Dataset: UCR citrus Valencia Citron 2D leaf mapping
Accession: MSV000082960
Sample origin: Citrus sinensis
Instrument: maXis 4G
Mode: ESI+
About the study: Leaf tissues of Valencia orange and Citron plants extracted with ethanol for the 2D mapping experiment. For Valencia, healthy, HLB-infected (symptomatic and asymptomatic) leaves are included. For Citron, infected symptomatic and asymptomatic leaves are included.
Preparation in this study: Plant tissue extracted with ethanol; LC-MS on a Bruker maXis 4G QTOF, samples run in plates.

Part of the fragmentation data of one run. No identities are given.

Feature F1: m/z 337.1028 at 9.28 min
|ProductMz|relative abundance (%)|
|---:|---:|
|95.0880|7|
|120.0194|8|
|125.0610|8|
|172.9896|6|
|217.8242|6|
|228.1059|7|
|229.0812|8|
|230.9307|8|
|241.9189|10|
|246.9123|11|
|248.9391|12|
|267.0805|7|
|273.8756|6|
|278.9022|6|
|289.0553|4|
|290.8904|7|
|295.1519|9|
|297.1117|10|
|301.9052|9|
|307.9668|7|
|308.9044|21|
|318.8920|7|
|324.0815|9|
|326.3664|7|
|329.8082|6|
|330.0713|6|
|332.8509|7|
|333.4046|9|
|335.1227|8|
|337.1056|100|

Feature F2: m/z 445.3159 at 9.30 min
|ProductMz|relative abundance (%)|
|---:|---:|
|123.1146|2|
|145.0099|3|
|169.0933|2|
|183.1751|7|
|187.0423|2|
|187.0996|5|
|201.1824|3|
|241.2148|100|
|242.2192|23|
|245.1373|3|
|263.9641|2|
|307.2622|2|
|333.9319|3|
|334.1198|8|
|335.1252|18|
|382.0574|2|
|383.7810|2|
|397.1331|2|
|403.1361|3|
|403.1934|27|
|404.1897|14|
|409.2140|2|
|409.3092|3|
|427.3120|8|

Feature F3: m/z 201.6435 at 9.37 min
|ProductMz|relative abundance (%)|
|---:|---:|
|126.0911|21|
|137.9728|16|
|140.9641|12|
|141.0221|46|
|168.0687|18|
|169.8066|17|
|170.1238|18|
|178.0387|17|
|178.7887|21|
|178.9980|18|
|179.1264|52|
|180.0592|21|
|181.1546|23|
|182.2032|18|
|184.0453|26|
|184.8352|20|
|185.0717|13|
|188.0750|30|
|188.1347|100|
|190.1062|33|
|190.1356|58|
|190.1763|11|
|196.9172|14|
|198.0800|22|

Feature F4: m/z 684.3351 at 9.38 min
|ProductMz|relative abundance (%)|
|---:|---:|
|79.0542|2|
|282.2928|3|
|283.1219|3|
|333.9102|3|
|335.1171|5|
|337.0985|3|
|344.2028|3|
|354.2688|3|
|355.1460|3|
|371.8754|4|
|376.9793|2|
|383.3535|3|
|399.8584|2|
|400.8047|3|
|401.2545|3|
|403.1907|10|
|431.7152|3|
|454.2210|3|
|458.1010|3|
|462.2219|2|
|464.2051|2|
|498.8536|4|
|517.2932|3|
|531.2487|4|
|541.2255|3|
|566.2322|3|
|580.2554|3|
|581.2488|4|
|581.2841|3|
|582.2533|4|
|592.7300|3|
|606.7080|8|
|617.7424|3|
|646.0165|3|
|681.4537|3|
|684.3356|100|

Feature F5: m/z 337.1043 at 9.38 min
|ProductMz|relative abundance (%)|
|---:|---:|
|78.9786|38|
|152.8729|43|
|173.0314|41|
|193.1546|38|
|199.9880|48|
|224.1547|29|
|236.9582|57|
|262.1153|32|
|263.1573|38|
|270.8855|34|
|275.1168|29|
|281.7243|38|
|282.2719|20|
|283.8956|38|
|290.8619|30|
|317.7613|43|
|319.2390|34|
|322.0375|100|
|324.1894|71|
|332.8530|45|
|335.2640|25|

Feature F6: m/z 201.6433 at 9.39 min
|ProductMz|relative abundance (%)|
|---:|---:|
|107.0429|24|
|169.8062|13|
|170.1274|35|
|174.0464|14|
|175.0542|11|
|176.0815|18|
|176.9651|13|
|178.8128|16|
|178.8434|17|
|179.1291|100|
|180.0670|17|
|186.8600|14|
|187.9907|13|
|188.0664|14|
|188.1349|55|
|190.1342|46|
|191.1327|15|
|196.8258|29|
|199.1393|21|
|199.9937|12|
|200.0686|14|

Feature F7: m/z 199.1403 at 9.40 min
|ProductMz|relative abundance (%)|
|---:|---:|
|81.0665|15|
|90.9501|9|
|111.1143|9|
|115.9561|10|
|153.9679|11|
|156.0829|11|
|158.0171|13|
|158.9626|30|
|161.0409|14|
|169.0548|11|
|174.0030|12|
|174.9158|7|
|174.9717|100|
|175.9740|31|
|176.9646|11|
|176.9833|23|
|178.8221|16|
|178.9347|9|
|182.1685|12|
|188.1369|13|
|192.9872|17|
|194.0289|15|
|194.9637|12|
|196.8579|6|

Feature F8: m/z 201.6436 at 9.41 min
|ProductMz|relative abundance (%)|
|---:|---:|
|156.0841|30|
|156.9713|36|
|157.0302|36|
|168.0431|50|
|170.1142|39|
|170.9993|31|
|176.9693|21|
|178.0581|41|
|179.1330|100|
|180.0582|30|
|184.0326|39|
|185.0630|18|
|185.1000|35|
|188.1341|85|
|190.0470|14|
|190.0929|43|
|190.1322|54|
|191.0724|31|
|198.9955|26|
|200.1087|22|

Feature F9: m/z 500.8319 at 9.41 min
|ProductMz|relative abundance (%)|
|---:|---:|
|97.0280|4|
|109.0962|4|
|187.1480|3|
|197.1244|4|
|205.0995|3|
|238.1425|4|
|241.1574|4|
|246.1540|5|
|250.1608|4|
|277.1724|5|
|283.1496|4|
|286.1500|3|
|298.1983|5|
|298.2839|4|
|305.2590|5|
|310.2611|4|
|311.1885|4|
|317.1989|4|
|349.2165|3|
|352.7209|3|
|367.8501|4|
|373.7315|5|
|380.2011|3|
|380.7241|4|
|394.3468|4|
|401.7803|5|
|427.8102|4|
|442.3274|4|
|464.3340|4|
|466.8305|4|
|482.1388|4|
|486.8397|12|
|495.2810|4|
|497.3190|4|
|498.4049|4|
|500.8290|100|

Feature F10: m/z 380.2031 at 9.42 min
|ProductMz|relative abundance (%)|
|---:|---:|
|79.0540|9|
|85.0300|10|
|140.0468|7|
|143.0797|7|
|147.1203|9|
|189.1612|7|
|199.0864|16|
|211.0535|7|
|215.0706|7|
|229.0752|8|
|233.0977|8|
|246.0793|7|
|253.0994|9|
|257.0821|31|
|258.0798|9|
|269.0741|12|
|281.0659|7|
|281.1007|16|
|290.8377|7|
|298.8405|8|
|299.1182|57|
|300.0161|14|
|300.1227|13|
|304.8730|7|
|308.8998|7|
|310.3768|8|
|310.9083|8|
|313.1435|46|
|325.0704|8|
|335.1886|9|
|335.2241|7|
|353.8689|13|
|361.0724|8|
|363.2508|7|
|378.6889|8|
|380.2044|100|

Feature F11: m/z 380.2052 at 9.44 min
|ProductMz|relative abundance (%)|
|---:|---:|
|86.0687|7|
|101.0698|6|
|115.9997|7|
|117.0632|7|
|127.0427|10|
|131.0041|7|
|169.0962|6|
|181.1051|5|
|193.0668|6|
|203.0625|7|
|205.0332|5|
|217.0457|7|
|239.0712|11|
|241.1331|6|
|257.0816|32|
|265.1244|6|
|269.1099|8|
|275.8463|6|
|281.1054|6|
|294.8974|7|
|299.1157|30|
|300.1258|9|
|303.9191|6|
|311.1724|5|
|313.0910|8|
|313.1444|30|
|314.1523|8|
|317.1596|6|
|319.8612|5|
|319.9546|8|
|357.0456|7|
|357.9158|6|
|368.8804|6|
|378.2152|7|
|378.2993|5|
|380.2050|100|

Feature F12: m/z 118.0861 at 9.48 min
|ProductMz|relative abundance (%)|
|---:|---:|
|94.9360|6|
|118.0861|100|
